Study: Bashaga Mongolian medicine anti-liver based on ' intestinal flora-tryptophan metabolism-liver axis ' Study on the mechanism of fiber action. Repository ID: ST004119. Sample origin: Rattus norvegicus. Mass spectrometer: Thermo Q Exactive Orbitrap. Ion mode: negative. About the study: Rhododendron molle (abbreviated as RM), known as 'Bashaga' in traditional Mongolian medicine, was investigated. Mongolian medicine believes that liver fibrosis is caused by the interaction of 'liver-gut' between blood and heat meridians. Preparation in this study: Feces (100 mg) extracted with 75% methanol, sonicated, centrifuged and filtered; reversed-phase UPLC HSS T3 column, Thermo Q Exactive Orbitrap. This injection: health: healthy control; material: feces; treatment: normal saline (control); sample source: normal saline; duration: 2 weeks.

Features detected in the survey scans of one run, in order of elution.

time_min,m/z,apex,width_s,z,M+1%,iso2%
3.61,406.2085,1.5e5,17,-,-,-
3.61,295.1188,1.4e5,19,-,-,-
3.61,483.2064,1.4e5,32,-,-,-
3.61,523.2896,1.3e5,28,-,-,-
3.61,493.2806,1.3e5,45,-,-,-
3.61,197.0814,1.3e5,15,-,-,-
3.61,483.2608,1.2e5,28,-,-,-
3.61,433.2448,1.2e5,24,-,-,-
3.61,289.2023,1.2e5,13,-,-,-
3.61,501.2167,1.2e5,32,-,-,-
3.61,282.1427,1.1e5,24,-,-,-
3.61,569.3334,1.1e5,26,-,-,-
3.61,413.2176,1.1e5,32,-,-,-
3.61,377.1626,1.0e5,19,-,-,-
3.61,601.3051,1.0e5,45,-,-,-
3.61,553.3026,9.2e4,32,-,-,-
3.64,243.1600,4.3e5,11,-,-,-
3.64,209.0792,4.1e5,11,-,-,-
3.64,381.2285,3.7e5,9,-,-,-
3.64,269.1396,3.7e5,30,-,-,-
3.64,337.1660,3.6e5,13,-,-,-
3.64,514.2846,3.6e5,9,-,-,-
3.64,279.1239,3.6e5,13,-,-,-
3.64,393.0653,3.5e5,9,-,-,-
3.64,385.2235,3.3e5,43,1,25,-
3.64,411.2394,3.0e5,22,-,-,-
3.64,401.2183,2.9e5,54,-,-,-
3.64,539.3229,2.6e5,37,1,30,-
3.64,500.2978,2.5e5,15,-,-,-
3.64,343.1765,2.2e5,17,-,-,-
3.64,565.3223,2.1e5,6,-,-,-
3.64,575.2876,2.0e5,11,-,-,-
3.64,438.2713,1.8e5,28,-,-,-
3.64,452.2506,1.7e5,30,-,-,-
3.64,499.3279,1.5e5,17,-,-,-
3.64,228.0747,1.5e5,30,-,-,-
3.64,409.2596,1.4e5,30,-,-,-
3.64,399.2027,1.4e5,34,-,-,-
3.64,419.2654,1.3e5,28,-,-,-
3.64,259.1816,1.3e5,15,-,-,-
3.64,555.3172,1.2e5,26,-,-,-
3.64,421.2813,1.1e5,17,-,-,-
3.64,331.2129,8.0e4,32,-,-,-
3.64,535.2917,7.7e4,22,-,-,-
3.64,557.2783,7.5e4,19,-,-,-
3.68,481.3173,4.3e5,28,-,-,-
3.68,512.2686,4.3e5,13,1,41,-
3.68,339.1813,4.0e5,22,1,20,-
3.68,134.8639,3.4e5,56,-,-,-
3.68,235.0644,2.7e5,17,-,-,-
3.68,542.2976,7.5e4,24,-,-,-
3.72,482.2615,1.8e5,22,-,-,-
3.72,483.2374,1.6e5,11,-,-,-
3.72,395.2083,1.4e5,24,-,-,-
3.72,445.2263,1.2e5,13,-,-,-
3.72,345.1359,1.1e5,26,-,-,-
3.75,503.3018,4.1e5,15,1,26,-
3.75,515.3127,2.7e5,17,1,46,-
3.75,583.1824,2.4e5,11,-,-,-
3.75,391.2708,2.4e5,30,-,-,-
3.75,355.1224,2.2e5,11,-,-,-
3.75,299.1289,1.9e5,17,-,-,-
3.75,257.1759,1.9e5,15,-,-,-
3.75,431.2293,1.7e5,28,-,-,-
3.75,277.1083,1.7e5,19,-,-,-
3.75,176.0346,1.1e5,22,-,-,-
3.75,197.1177,1.1e5,9,-,-,-
3.75,361.1667,9.3e4,22,-,-,-
3.75,371.2073,8.4e4,48,-,-,-
3.75,111.0187,7.1e4,37,-,-,-
3.75,445.2003,7.1e4,17,-,-,-
3.75,352.2215,6.0e4,26,-,-,-
3.79,537.3436,4.3e5,15,1,29,-
3.79,344.1505,3.9e5,11,-,-,-
3.79,485.2219,3.7e5,17,1,31,-
3.79,509.3123,3.4e5,39,-,-,-
3.79,437.9733,3.4e5,9,-,-,-
3.79,430.2270,3.4e5,17,-,-,-
3.79,325.2021,2.7e5,41,-,-,-
3.79,549.3074,2.5e5,11,-,-,-
3.79,407.3005,2.4e5,11,-,-,-
3.79,439.9703,2.3e5,6,-,-,-
3.79,429.2522,2.1e5,9,-,-,-
3.79,329.1972,1.9e5,24,-,-,-
3.79,605.2985,1.8e5,17,-,-,-
3.79,484.2557,1.7e5,9,-,-,-
3.79,457.1904,1.6e5,11,-,-,-
3.79,514.3469,1.5e5,28,-,-,-
3.79,353.1972,1.5e5,22,-,-,-
3.79,379.1432,1.2e5,24,-,-,-
3.79,342.2006,1.1e5,30,-,-,-
3.79,387.2032,1.0e5,56,-,-,-
3.79,463.2909,9.4e4,15,-,-,-
3.79,555.3533,8.3e4,37,-,-,-
3.79,461.2758,8.2e4,15,-,-,-
3.79,539.3591,8.1e4,43,-,-,-
3.79,410.2268,6.4e4,9,-,-,-
3.82,479.3015,3.8e5,39,1,29,-
3.82,443.3129,3.6e5,9,-,-,-
3.82,363.2390,3.0e5,11,-,-,-
